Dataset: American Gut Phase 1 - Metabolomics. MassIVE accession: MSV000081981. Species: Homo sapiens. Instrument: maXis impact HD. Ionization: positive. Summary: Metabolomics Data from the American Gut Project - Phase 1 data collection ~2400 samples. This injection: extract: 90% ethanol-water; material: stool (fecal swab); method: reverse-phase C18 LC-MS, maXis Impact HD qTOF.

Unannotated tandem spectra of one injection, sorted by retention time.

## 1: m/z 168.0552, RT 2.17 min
Ion m/z    I(rel)
84.9591    123
102.9717   65
109.0973   40
114.9701   50
125.0807   63
126.0460   96
143.1519   56
143.9986   134
146.0423   77
148.0581   146
149.0422   73
152.0364   73
155.0478   56
168.0554   999

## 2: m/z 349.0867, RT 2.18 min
Ion m/z    I(rel)
112.9903   29
133.0183   48
157.1265   31
174.8743   26
177.0437   120
179.0811   24
189.0713   44
190.1035   27
221.0719   151
242.9967   23
247.0843   26
265.0964   37
287.0724   24
290.9106   25
291.0750   74
309.0915   55
347.1705   37
349.0895   999

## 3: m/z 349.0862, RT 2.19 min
Ion m/z    I(rel)
124.9944   18
130.9994   19
136.1134   18
145.0178   36
164.0357   23
177.0451   44
188.0391   26
199.1497   19
203.0589   50
221.0685   84
247.1142   25
251.0824   37
283.1443   22
283.9981   26
291.0722   105
335.0525   23
347.1675   119
349.0852   999

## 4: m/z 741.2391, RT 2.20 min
Ion m/z    I(rel)
184.9992   89
204.0188   98
213.9611   120
236.9910   89
268.0452   89
333.0710   92
341.0101   101
378.0014   117
398.0926   123
451.1246   132
467.2227   123
552.1566   92
569.1514   218
699.1882   98
713.2233   194
739.1530   160
739.2411   277
741.2370   999

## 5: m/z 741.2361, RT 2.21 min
Ion m/z    I(rel)
95.0842    68
147.1235   83
177.0232   73
183.0208   66
216.0407   93
254.0156   73
263.0275   76
311.0644   76
340.0818   71
352.0577   66
379.8311   78
396.1026   93
432.1001   73
469.2187   93
482.1127   68
504.1081   83
644.5655   68
741.2346   999

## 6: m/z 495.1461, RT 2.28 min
Ion m/z    I(rel)
101.0600   87
103.0370   109
177.0861   96
213.1341   71
234.0224   96
237.9510   74
240.9372   84
244.9120   132
292.7870   71
300.9894   80
313.1990   148
363.2999   71
375.2133   145
376.2005   77
414.0613   77
468.9166   84
493.1867   80
495.1461   999

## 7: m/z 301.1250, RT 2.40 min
Ion m/z    I(rel)
81.0731    49
84.0445    47
120.0800   49
158.0252   94
164.9031   35
181.0476   45
199.0318   62
237.0094   60
245.2261   55
253.0245   45
263.2337   41
274.8836   66
276.9849   45
284.7875   53
299.1654   55
299.2594   33
301.1266   999

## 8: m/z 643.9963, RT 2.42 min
Ion m/z    I(rel)
130.0644   278
251.9957   288
340.1029   278
353.1352   258
356.1513   309
387.3238   453
389.1133   361
446.8054   309
472.4928   340
489.2802   350
498.9979   299
508.1435   309
518.6161   299
624.2865   340
641.0067   999
641.1680   381
641.2348   268
641.4948   288

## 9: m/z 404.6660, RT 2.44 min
Ion m/z    I(rel)
89.0582    819
113.0577   819
133.0094   475
147.0697   770
177.9970   442
193.0984   655
203.0357   426
233.0508   573
264.0056   475
270.0770   622
289.6982   704
305.1685   540
319.1253   524
319.9182   491
343.1408   999
364.1585   655
367.1965   508
378.9804   557

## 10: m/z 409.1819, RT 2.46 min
Ion m/z    I(rel)
363.1638   58
407.1902   999
409.1847   653

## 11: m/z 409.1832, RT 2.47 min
Ion m/z    I(rel)
319.1507   26
407.1896   568
409.1851   999

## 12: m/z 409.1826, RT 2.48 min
Ion m/z    I(rel)
349.1823   86
407.1885   999
409.1847   440
